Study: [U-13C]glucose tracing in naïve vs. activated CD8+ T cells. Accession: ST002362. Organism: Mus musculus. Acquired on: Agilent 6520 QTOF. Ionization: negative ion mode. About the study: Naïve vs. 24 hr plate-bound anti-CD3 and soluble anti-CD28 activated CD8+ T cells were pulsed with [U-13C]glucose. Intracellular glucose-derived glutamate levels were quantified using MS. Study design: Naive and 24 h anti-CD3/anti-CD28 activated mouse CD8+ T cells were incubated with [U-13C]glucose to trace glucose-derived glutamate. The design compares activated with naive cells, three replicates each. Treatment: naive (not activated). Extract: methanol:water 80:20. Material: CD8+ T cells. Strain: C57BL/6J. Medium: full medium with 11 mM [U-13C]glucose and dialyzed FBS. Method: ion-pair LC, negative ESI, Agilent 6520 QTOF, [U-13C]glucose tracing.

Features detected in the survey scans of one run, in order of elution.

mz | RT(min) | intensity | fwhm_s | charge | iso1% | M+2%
427.022 | 3.70 | 1.7e3 | 25 | - | - | -
313.016 | 3.70 | 1.7e3 | 7 | - | - | -
181.002 | 3.70 | 1.7e3 | 3 | - | - | -
293.010 | 3.70 | 1.3e3 | 1 | - | - | -
172.043 | 3.71 | 3.0e3 | 24 | - | - | -
217.018 | 3.71 | 2.8e3 | 8 | - | - | -
341.013 | 3.71 | 2.5e3 | 3 | - | - | -
413.022 | 3.71 | 2.3e3 | 46 | - | - | -
287.008 | 3.71 | 1.9e3 | 9 | - | - | -
255.009 | 3.71 | 1.6e3 | 7 | - | - | -
497.026 | 3.71 | 1.4e3 | 15 | - | - | -
537.031 | 3.71 | 1.4e3 | 14 | - | - | -
539.028 | 3.71 | 1.4e3 | 13 | - | - | -
199.020 | 3.71 | 1.4e3 | 3 | - | - | -
88.008 | 3.71 | 1.3e3 | 10 | - | - | -
153.869 | 3.71 | 1.2e3 | 16 | - | - | -
159.043 | 3.71 | 2.5e3 | 6 | - | - | -
343.012 | 3.71 | 2.0e3 | 6 | - | - | -
513.026 | 3.71 | 1.8e3 | 40 | - | - | -
223.009 | 3.71 | 1.6e3 | 4 | - | - | -
258.080 | 3.71 | 1.5e3 | 8 | - | - | -
577.037 | 3.71 | 1.4e3 | 4 | - | - | -
503.026 | 3.71 | 1.3e3 | 26 | - | - | -
535.027 | 3.71 | 1.3e3 | 29 | - | - | -
559.034 | 3.71 | 1.3e3 | 17 | - | - | -
319.012 | 3.72 | 2.0e3 | 4 | - | - | -
353.012 | 3.72 | 1.7e3 | 9 | - | - | -
475.023 | 3.72 | 1.6e3 | 15 | - | - | -
431.019 | 3.72 | 2.7e3 | 36 | - | - | -
337.014 | 3.72 | 2.2e3 | 11 | - | - | -
481.015 | 3.72 | 1.8e3 | 3 | - | - | -
473.020 | 3.72 | 1.8e3 | 12 | - | - | -
347.010 | 3.72 | 1.8e3 | 4 | - | - | -
517.029 | 3.72 | 1.6e3 | 7 | - | - | -
173.026 | 3.72 | 1.5e3 | 4 | - | - | -
205.009 | 3.72 | 1.5e3 | 3 | - | - | -
613.034 | 3.72 | 1.1e3 | 8 | - | - | -
367.012 | 3.72 | 2.5e3 | 45 | - | - | -
387.018 | 3.72 | 2.3e3 | 40 | - | - | -
231.024 | 3.72 | 1.9e3 | 5 | - | - | -
483.020 | 3.72 | 1.7e3 | 2 | - | - | -
519.023 | 3.72 | 1.3e3 | 2 | - | - | -
243.002 | 3.72 | 1.3e3 | 5 | - | - | -
275.095 | 3.72 | 1.2e3 | 4 | - | - | -
210.999 | 3.72 | 1.2e3 | 2 | - | - | -
135.008 | 3.72 | 1.2e3 | 6 | - | - | -
199.015 | 3.72 | 1.1e3 | 2 | - | - | -
565.031 | 3.72 | 1.1e3 | 6 | - | - | -
359.008 | 3.73 | 2.1e3 | 8 | - | - | -
333.014 | 3.73 | 1.8e3 | 2 | - | - | -
491.025 | 3.73 | 1.5e3 | 26 | - | - | -
509.028 | 3.73 | 1.5e3 | 28 | - | - | -
519.029 | 3.73 | 1.4e3 | 17 | - | - | -
561.031 | 3.73 | 1.2e3 | 17 | - | - | -
601.032 | 3.73 | 1.1e3 | 55 | - | - | -
207.012 | 3.73 | 1.1e3 | 3 | - | - | -
140.994 | 3.73 | 1.1e3 | 1 | - | - | -
331.017 | 3.73 | 2.3e3 | 10 | - | - | -
170.994 | 3.73 | 1.6e3 | 7 | - | - | -
247.063 | 3.73 | 1.3e3 | 1 | - | - | -
219.004 | 3.74 | 2.0e3 | 12 | - | - | -
134.053 | 3.74 | 1.4e3 | 16 | - | - | -
555.029 | 3.74 | 1.4e3 | 5 | - | - | -
543.030 | 3.74 | 1.3e3 | 14 | - | - | -
573.027 | 3.74 | 1.1e3 | 1 | - | - | -
381.016 | 3.74 | 2.7e3 | 29 | - | - | -
511.022 | 3.74 | 1.5e3 | 4 | 1 | 25 | -
553.034 | 3.74 | 1.1e3 | 5 | - | - | -
277.001 | 3.74 | 2.6e3 | 6 | - | - | -
259.009 | 3.74 | 2.5e3 | 2 | - | - | -
463.026 | 3.74 | 2.0e3 | 14 | - | - | -
315.009 | 3.74 | 1.9e3 | 7 | - | - | -
251.007 | 3.74 | 1.8e3 | 7 | - | - | -
505.023 | 3.74 | 1.6e3 | 22 | - | - | -
563.029 | 3.74 | 1.6e3 | 25 | - | - | -
213.002 | 3.74 | 1.5e3 | 10 | - | - | -
525.027 | 3.74 | 1.4e3 | 17 | - | - | -
559.031 | 3.74 | 1.3e3 | 1 | - | - | -
289.010 | 3.75 | 1.5e3 | 1 | - | - | -
116.927 | 3.75 | 1.3e3 | 13 | - | - | -
595.028 | 3.75 | 1.3e3 | 36 | - | - | -
229.007 | 3.75 | 1.3e3 | 2 | - | - | -
399.017 | 3.75 | 2.6e3 | 40 | - | - | -
379.010 | 3.75 | 1.9e3 | 5 | - | - | -
469.023 | 3.75 | 1.8e3 | 17 | - | - | -
313.012 | 3.75 | 1.7e3 | 1 | - | - | -
453.020 | 3.75 | 1.7e3 | 19 | - | - | -
329.010 | 3.75 | 1.6e3 | 12 | - | - | -
581.014 | 3.75 | 1.5e3 | 22 | - | - | -
271.008 | 3.75 | 1.4e3 | 4 | - | - | -
203.003 | 3.76 | 2.5e3 | 3 | - | - | -
539.028 | 3.76 | 1.4e3 | 24 | - | - | -
595.036 | 3.76 | 1.3e3 | 8 | - | - | -
587.032 | 3.76 | 1.2e3 | 21 | - | - | -
220.999 | 3.76 | 1.5e3 | 13 | - | - | -
247.060 | 3.76 | 1.2e3 | 5 | - | - | -
467.018 | 3.76 | 1.7e3 | 3 | - | - | -
234.060 | 3.76 | 1.2e3 | 12 | - | - | -
297.154 | 3.76 | 1.1e3 | 3 | - | - | -
185.008 | 3.77 | 3.4e3 | 18 | - | - | -
393.015 | 3.77 | 1.9e3 | 27 | - | - | -
457.024 | 3.77 | 1.5e3 | 8 | - | - | -
189.032 | 3.77 | 1.4e3 | 2 | - | - | -
521.027 | 3.77 | 1.3e3 | 9 | - | - | -
561.027 | 3.77 | 1.1e3 | 2 | - | - | -
333.014 | 3.77 | 1.7e3 | 13 | - | - | -
180.997 | 3.77 | 1.5e3 | 2 | - | - | -
361.010 | 3.78 | 2.2e3 | 20 | - | - | -
253.005 | 3.78 | 1.7e3 | 5 | - | - | -
313.017 | 3.78 | 1.5e3 | 3 | - | - | -
553.026 | 3.78 | 1.2e3 | 4 | - | - | -
261.014 | 3.78 | 1.1e3 | 2 | - | - | -
359.012 | 3.78 | 1.8e3 | 10 | - | - | -
210.992 | 3.78 | 1.7e3 | 2 | - | - | -
223.006 | 3.78 | 1.4e3 | 2 | - | - | -
142.996 | 3.78 | 1.2e3 | 7 | - | - | -
248.997 | 3.78 | 2.5e3 | 1 | - | - | -
269.002 | 3.78 | 2.2e3 | 8 | - | - | -
369.014 | 3.78 | 1.9e3 | 7 | - | - | -
170.995 | 3.78 | 1.5e3 | 4 | - | - | -
569.034 | 3.78 | 1.3e3 | 11 | - | - | -
517.022 | 3.78 | 1.2e3 | 3 | - | - | -
351.015 | 3.79 | 1.8e3 | 1 | - | - | -
303.004 | 3.79 | 1.4e3 | 2 | - | - | -
205.005 | 3.79 | 1.4e3 | 2 | - | - | -
227.976 | 3.79 | 1.1e3 | 4 | - | - | -
191.010 | 3.79 | 1.2e3 | 2 | - | - | -
489.023 | 3.80 | 1.5e3 | 14 | - | - | -
459.024 | 3.80 | 1.4e3 | 3 | - | - | -
315.007 | 3.80 | 1.4e3 | 1 | - | - | -
210.995 | 3.80 | 1.3e3 | 4 | - | - | -
239.002 | 3.80 | 1.1e3 | 2 | - | - | -
481.019 | 3.80 | 1.9e3 | 5 | - | - | -
467.021 | 3.80 | 1.6e3 | 2 | - | - | -
244.999 | 3.81 | 2.1e3 | 2 | - | - | -
419.025 | 3.81 | 1.7e3 | 2 | - | - | -
447.023 | 3.81 | 1.6e3 | 8 | - | - | -
237.004 | 3.81 | 1.5e3 | 3 | - | - | -
283.012 | 3.81 | 1.5e3 | 9 | - | - | -
523.032 | 3.81 | 1.3e3 | 8 | - | - | -
255.013 | 3.81 | 1.3e3 | 4 | - | - | -
541.031 | 3.82 | 1.3e3 | 23 | - | - | -
237.007 | 3.82 | 1.3e3 | 4 | - | - | -
415.025 | 3.82 | 1.4e3 | 3 | - | - | -
215.064 | 3.82 | 1.2e3 | 3 | - | - | -
259.010 | 3.82 | 2.2e3 | 2 | - | - | -
225.003 | 3.82 | 1.7e3 | 3 | - | - | -
345.018 | 3.82 | 1.6e3 | 1 | - | - | -
309.112 | 3.82 | 1.6e3 | 3 | - | - | -
226.012 | 3.82 | 1.4e3 | 6 | - | - | -
205.007 | 3.82 | 1.2e3 | 1 | - | - | -
308.119 | 3.83 | 3.6e3 | 9 | - | - | -
379.008 | 3.83 | 1.7e3 | 5 | - | - | -
395.018 | 3.83 | 1.6e3 | 4 | - | - | -
255.008 | 3.83 | 1.5e3 | 3 | - | - | -
469.024 | 3.83 | 1.4e3 | 4 | - | - | -
577.031 | 3.83 | 1.3e3 | 17 | - | - | -
271.011 | 3.83 | 1.2e3 | 2 | - | - | -
349.018 | 3.83 | 2.4e3 | 2 | - | - | -
405.021 | 3.83 | 1.7e3 | 1 | - | - | -
409.021 | 3.83 | 1.5e3 | 2 | - | - | -
535.028 | 3.83 | 1.3e3 | 18 | - | - | -
191.014 | 3.83 | 1.3e3 | 5 | - | - | -
251.010 | 3.83 | 1.3e3 | 3 | - | - | -
171.047 | 3.83 | 1.1e3 | 1 | - | - | -
485.016 | 3.83 | 1.1e3 | 3 | - | - | -
258.080 | 3.84 | 2.1e3 | 2 | - | - | -
269.006 | 3.84 | 2.0e3 | 2 | - | - | -
373.017 | 3.84 | 2.0e3 | 2 | - | - | -
279.060 | 3.84 | 2.0e3 | 3 | - | - | -
377.017 | 3.84 | 1.5e3 | 1 | - | - | -
559.036 | 3.84 | 1.3e3 | 8 | - | - | -
239.011 | 3.84 | 1.1e3 | 2 | - | - | -
609.035 | 3.84 | 1.1e3 | 6 | - | - | -
329.008 | 3.84 | 1.5e3 | 2 | - | - | -
481.020 | 3.85 | 2.0e3 | 10 | - | - | -
531.018 | 3.85 | 1.8e3 | 19 | 1 | 20 | -
441.020 | 3.85 | 1.5e3 | 2 | - | - | -
429.018 | 3.85 | 1.5e3 | 11 | - | - | -
225.007 | 3.85 | 1.5e3 | 1 | - | - | -
335.008 | 3.85 | 2.3e3 | 20 | - | - | -
277.006 | 3.85 | 2.2e3 | 2 | - | - | -
162.998 | 3.85 | 1.9e3 | 4 | - | - | -
309.117 | 3.85 | 1.7e3 | 3 | - | - | -
181.001 | 3.85 | 1.6e3 | 2 | - | - | -
315.010 | 3.85 | 1.5e3 | 2 | - | - | -
207.010 | 3.85 | 1.2e3 | 6 | - | - | -
541.026 | 3.85 | 1.1e3 | 2 | - | - | -
319.010 | 3.85 | 1.8e3 | 11 | - | - | -
525.026 | 3.85 | 1.3e3 | 9 | - | - | -
489.029 | 3.85 | 1.2e3 | 2 | - | - | -
259.007 | 3.86 | 3.2e3 | 16 | - | - | -
217.022 | 3.86 | 2.3e3 | 7 | - | - | -
287.008 | 3.86 | 1.7e3 | 3 | - | - | -
515.024 | 3.86 | 1.3e3 | 3 | - | - | -
467.017 | 3.87 | 1.8e3 | 16 | - | - | -
353.015 | 3.87 | 1.5e3 | 6 | - | - | -
497.027 | 3.87 | 1.2e3 | 11 | - | - | -
218.999 | 3.87 | 1.4e3 | 2 | - | - | -
505.031 | 3.87 | 1.4e3 | 3 | - | - | -
313.016 | 3.87 | 1.7e3 | 4 | - | - | -
271.008 | 3.87 | 1.2e3 | 4 | - | - | -
561.031 | 3.87 | 1.2e3 | 10 | - | - | -
245.002 | 3.88 | 2.1e3 | 3 | - | - | -
182.997 | 3.88 | 1.3e3 | 8 | - | - | -
285.005 | 3.88 | 3.5e3 | 10 | - | - | -
331.020 | 3.88 | 1.9e3 | 2 | - | - | -
325.014 | 3.89 | 1.5e3 | 2 | - | - | -
329.013 | 3.89 | 1.4e3 | 7 | - | - | -
213.006 | 3.89 | 1.2e3 | 1 | - | - | -
299.020 | 3.89 | 2.4e3 | 2 | - | - | -
236.098 | 3.89 | 1.7e3 | 3 | - | - | -
457.022 | 3.89 | 1.6e3 | 19 | - | - | -
551.029 | 3.89 | 1.3e3 | 9 | - | - | -
549.027 | 3.89 | 1.2e3 | 3 | - | - | -
295.027 | 3.89 | 2.1e3 | 6 | - | - | -
210.999 | 3.89 | 1.3e3 | 2 | - | - | -
507.029 | 3.89 | 1.1e3 | 2 | - | - | -
575.036 | 3.89 | 1.1e3 | 4 | - | - | -
181.000 | 3.90 | 1.5e3 | 1 | - | - | -
407.021 | 3.90 | 1.3e3 | 1 | - | - | -
200.998 | 3.90 | 1.3e3 | 3 | - | - | -
351.012 | 3.90 | 1.9e3 | 9 | - | - | -
527.031 | 3.90 | 1.7e3 | 31 | - | - | -
289.013 | 3.90 | 1.5e3 | 8 | - | - | -
511.028 | 3.90 | 1.3e3 | 18 | - | - | -
405.017 | 3.91 | 1.9e3 | 5 | - | - | -
563.029 | 3.91 | 1.6e3 | 16 | - | - | -
459.026 | 3.91 | 1.5e3 | 7 | - | - | -
409.019 | 3.91 | 1.5e3 | 6 | - | - | -
443.018 | 3.91 | 1.4e3 | 5 | - | - | -
523.030 | 3.91 | 1.3e3 | 11 | - | - | -
261.005 | 3.91 | 1.3e3 | 2 | - | - | -
229.006 | 3.91 | 1.3e3 | 7 | - | - | -
547.030 | 3.91 | 1.2e3 | 18 | - | - | -
553.031 | 3.91 | 1.2e3 | 7 | - | - | -
583.035 | 3.91 | 1.1e3 | 21 | - | - | -
419.020 | 3.91 | 1.8e3 | 18 | - | - | -
345.017 | 3.91 | 1.8e3 | 7 | - | - | -
379.013 | 3.91 | 1.7e3 | 3 | - | - | -
223.016 | 3.91 | 1.6e3 | 3 | - | - | -
605.035 | 3.91 | 1.2e3 | 18 | - | - | -
194.996 | 3.91 | 2.7e3 | 10 | - | - | -
313.011 | 3.91 | 1.8e3 | 3 | - | - | -
265.004 | 3.91 | 1.8e3 | 1 | - | - | -
370.130 | 3.91 | 1.7e3 | 9 | 1 | 38 | -
389.017 | 3.91 | 1.6e3 | 11 | - | - | -
237.006 | 3.91 | 1.5e3 | 2 | - | - | -
491.023 | 3.91 | 1.5e3 | 17 | - | - | -
537.026 | 3.91 | 1.4e3 | 6 | - | - | -
221.003 | 3.91 | 1.2e3 | 2 | - | - | -
279.054 | 3.92 | 2.4e3 | 2 | - | - | -
423.018 | 3.92 | 1.7e3 | 3 | - | - | -
427.023 | 3.92 | 1.7e3 | 10 | - | - | -
159.025 | 3.92 | 1.2e3 | 2 | - | - | -
205.025 | 3.92 | 1.2e3 | 2 | - | - | -
305.217 | 3.92 | 1.1e3 | 5 | - | - | -
202.043 | 3.92 | 1.1e3 | 2 | - | - | -
145.007 | 3.92 | 2.8e3 | 2 | - | - | -
269.004 | 3.92 | 2.0e3 | 5 | - | - | -
395.021 | 3.92 | 1.8e3 | 11 | - | - | -
281.017 | 3.92 | 1.8e3 | 9 | - | - | -
303.007 | 3.92 | 1.8e3 | 5 | - | - | -
226.012 | 3.92 | 1.7e3 | 7 | - | - | -
437.025 | 3.92 | 1.7e3 | 2 | - | - | -
489.022 | 3.92 | 1.6e3 | 10 | - | - | -
519.027 | 3.92 | 1.6e3 | 12 | - | - | -
415.023 | 3.92 | 1.5e3 | 12 | - | - | -
441.021 | 3.92 | 1.5e3 | 11 | - | - | -
255.013 | 3.92 | 1.4e3 | 11 | - | - | -
121.028 | 3.92 | 1.4e3 | 6 | - | - | -
479.025 | 3.92 | 1.2e3 | 6 | - | - | -
326.189 | 3.92 | 1.2e3 | 5 | - | - | -
261.081 | 3.93 | 2.8e3 | 5 | - | - | -
228.069 | 3.93 | 2.4e3 | 3 | - | - | -
331.018 | 3.93 | 2.1e3 | 4 | - | - | -
357.012 | 3.93 | 1.9e3 | 7 | - | - | -
283.013 | 3.93 | 1.5e3 | 1 | - | - | -
537.033 | 3.93 | 1.5e3 | 3 | - | - | -
347.010 | 3.93 | 1.5e3 | 3 | - | - | -
173.042 | 3.93 | 1.5e3 | 2 | - | - | -
407.016 | 3.93 | 1.4e3 | 13 | - | - | -
213.006 | 3.93 | 1.4e3 | 11 | - | - | -
227.968 | 3.93 | 1.2e3 | 6 | - | - | -
533.026 | 3.93 | 1.2e3 | 2 | - | - | -
260.085 | 3.93 | 1.2e3 | 3 | - | - | -
417.016 | 3.93 | 1.8e3 | 15 | - | - | -
225.005 | 3.93 | 1.8e3 | 13 | - | - | -
343.012 | 3.93 | 1.8e3 | 17 | - | - | -
499.023 | 3.93 | 1.7e3 | 18 | - | - | -
425.020 | 3.93 | 1.6e3 | 8 | - | - | -
265.011 | 3.93 | 1.6e3 | 4 | - | - | -
174.042 | 3.93 | 1.5e3 | 7 | - | - | -
461.023 | 3.93 | 1.5e3 | 29 | - | - | -
451.026 | 3.93 | 1.4e3 | 8 | - | - | -
189.053 | 3.93 | 3.1e3 | 6 | - | - | -
325.009 | 3.93 | 1.8e3 | 7 | - | - | -
271.010 | 3.93 | 1.4e3 | 3 | - | - | -
377.020 | 3.93 | 1.4e3 | 3 | - | - | -
447.018 | 3.93 | 1.4e3 | 3 | - | - | -
567.029 | 3.93 | 1.3e3 | 16 | - | - | -
207.016 | 3.93 | 1.2e3 | 2 | - | - | -
571.031 | 3.93 | 1.2e3 | 31 | - | - | -
164.012 | 3.94 | 3.0e3 | 10 | - | - | -
375.012 | 3.94 | 2.0e3 | 7 | - | - | -
245.005 | 3.94 | 2.0e3 | 2 | - | - | -
347.016 | 3.94 | 1.6e3 | 4 | - | - | -
308.118 | 3.94 | 1.5e3 | 2 | - | - | -
353.022 | 3.94 | 1.3e3 | 1 | - | - | -
239.007 | 3.94 | 1.3e3 | 5 | - | - | -
293.016 | 3.94 | 1.2e3 | 2 | - | - | -
277.006 | 3.94 | 2.1e3 | 2 | - | - | -
421.019 | 3.94 | 1.6e3 | 1 | - | - | -
303.012 | 3.94 | 1.5e3 | 5 | - | - | -
473.022 | 3.94 | 1.5e3 | 4 | - | - | -
232.087 | 3.94 | 1.5e3 | 4 | - | - | -
415.019 | 3.94 | 1.5e3 | 2 | - | - | -
531.013 | 3.94 | 1.5e3 | 4 | - | - | -
475.028 | 3.94 | 1.3e3 | 3 | - | - | -
381.018 | 3.95 | 2.3e3 | 11 | - | - | -
365.017 | 3.95 | 1.9e3 | 13 | - | - | -
159.028 | 3.95 | 1.8e3 | 4 | - | - | -
166.014 | 3.95 | 1.8e3 | 8 | - | - | -
337.016 | 3.95 | 1.7e3 | 5 | - | - | -
188.059 | 3.95 | 1.4e3 | 8 | - | - | -
465.021 | 3.95 | 1.4e3 | 3 | - | - | -
218.998 | 3.95 | 1.3e3 | 1 | - | - | -
211.001 | 3.95 | 1.2e3 | 2 | - | - | -
314.944 | 3.95 | 1.2e3 | 2 | - | - | -
497.031 | 3.95 | 1.2e3 | 5 | - | - | -
347.098 | 3.95 | 1.1e3 | 4 | - | - | -
217.021 | 3.95 | 2.0e3 | 3 | - | - | -
223.013 | 3.95 | 1.6e3 | 7 | - | - | -
383.020 | 3.95 | 1.5e3 | 2 | - | - | -
131.034 | 3.95 | 1.3e3 | 13 | - | - | -
587.029 | 3.95 | 1.1e3 | 5 | - | - | -
249.004 | 3.95 | 2.3e3 | 10 | - | - | -
351.018 | 3.95 | 1.8e3 | 1 | 1 | 19 | -
369.015 | 3.95 | 1.7e3 | 9 | - | - | -
517.026 | 3.95 | 1.3e3 | 19 | - | - | -
521.027 | 3.95 | 1.2e3 | 5 | - | - | -
609.036 | 3.95 | 1.1e3 | 16 | - | - | -
275.170 | 3.95 | 1.1e3 | 5 | - | - | -
193.005 | 3.96 | 1.8e3 | 7 | - | - | -
619.034 | 3.96 | 1.3e3 | 13 | - | - | -
157.011 | 3.96 | 1.1e3 | 9 | - | - | -
331.016 | 3.96 | 2.1e3 | 4 | - | - | -
423.017 | 3.96 | 1.8e3 | 10 | - | - | -
327.013 | 3.96 | 1.6e3 | 7 | - | - | -
160.060 | 3.96 | 1.6e3 | 6 | - | - | -
465.028 | 3.96 | 1.5e3 | 6 | - | - | -
316.940 | 3.96 | 1.3e3 | 9 | - | - | -
533.030 | 3.96 | 1.3e3 | 10 | - | - | -
207.011 | 3.96 | 1.2e3 | 2 | - | - | -
229.009 | 3.96 | 1.1e3 | 5 | - | - | -
391.013 | 3.97 | 2.0e3 | 10 | - | - | -
162.999 | 3.97 | 1.7e3 | 5 | - | - | -
359.012 | 3.97 | 1.7e3 | 5 | - | - | -
453.026 | 3.97 | 1.3e3 | 1 | - | - | -
263.009 | 3.97 | 1.2e3 | 4 | - | - | -
555.029 | 3.97 | 1.1e3 | 7 | - | - | -
117.011 | 3.97 | 2.5e3 | 6 | - | - | -
245.001 | 3.97 | 2.0e3 | 2 | - | - | -
313.014 | 3.97 | 1.7e3 | 10 | - | - | -
445.024 | 3.97 | 1.7e3 | 14 | - | - | -
339.013 | 3.97 | 1.6e3 | 10 | - | - | -
507.024 | 3.97 | 1.4e3 | 14 | - | - | -
329.012 | 3.97 | 1.4e3 | 10 | - | - | -
421.025 | 3.97 | 1.3e3 | 2 | - | - | -
627.035 | 3.97 | 1.2e3 | 25 | - | - | -
291.010 | 3.98 | 2.4e3 | 9 | - | - | -
437.020 | 3.98 | 1.7e3 | 14 | - | - | -
515.030 | 3.98 | 1.3e3 | 5 | - | - | -
551.036 | 3.98 | 1.3e3 | 2 | - | - | -
187.044 | 3.98 | 2.5e3 | 6 | - | - | -
287.012 | 3.98 | 1.7e3 | 4 | - | - | -
265.006 | 3.98 | 1.7e3 | 5 | - | - | -
383.014 | 3.98 | 1.5e3 | 2 | - | - | -
101.022 | 3.98 | 1.5e3 | 13 | - | - | -
499.020 | 3.98 | 1.3e3 | 5 | - | - | -
591.033 | 3.98 | 1.2e3 | 13 | - | - | -
145.002 | 3.98 | 3.2e3 | 4 | - | - | -
349.016 | 3.98 | 2.5e3 | 11 | - | - | -
253.003 | 3.98 | 2.2e3 | 7 | - | - | -
405.018 | 3.98 | 2.0e3 | 10 | - | - | -
473.019 | 3.98 | 1.6e3 | 2 | - | - | -
485.024 | 3.98 | 1.4e3 | 8 | - | - | -
559.034 | 3.98 | 1.2e3 | 11 | - | - | -
385.011 | 3.99 | 1.7e3 | 10 | - | - | -
463.029 | 3.99 | 1.6e3 | 4 | - | - | -
180.998 | 3.99 | 1.4e3 | 2 | - | - | -
475.021 | 3.99 | 1.3e3 | 6 | - | - | -
501.027 | 3.99 | 1.3e3 | 5 | - | - | -
459.023 | 3.99 | 1.3e3 | 7 | - | - | -
355.020 | 3.99 | 2.1e3 | 2 | - | - | -
341.010 | 3.99 | 2.0e3 | 7 | - | - | -
251.012 | 3.99 | 1.5e3 | 6 | - | - | -
537.026 | 3.99 | 1.3e3 | 4 | - | - | -
515.026 | 3.99 | 1.3e3 | 9 | - | - | -
231.022 | 3.99 | 1.2e3 | 2 | - | - | -
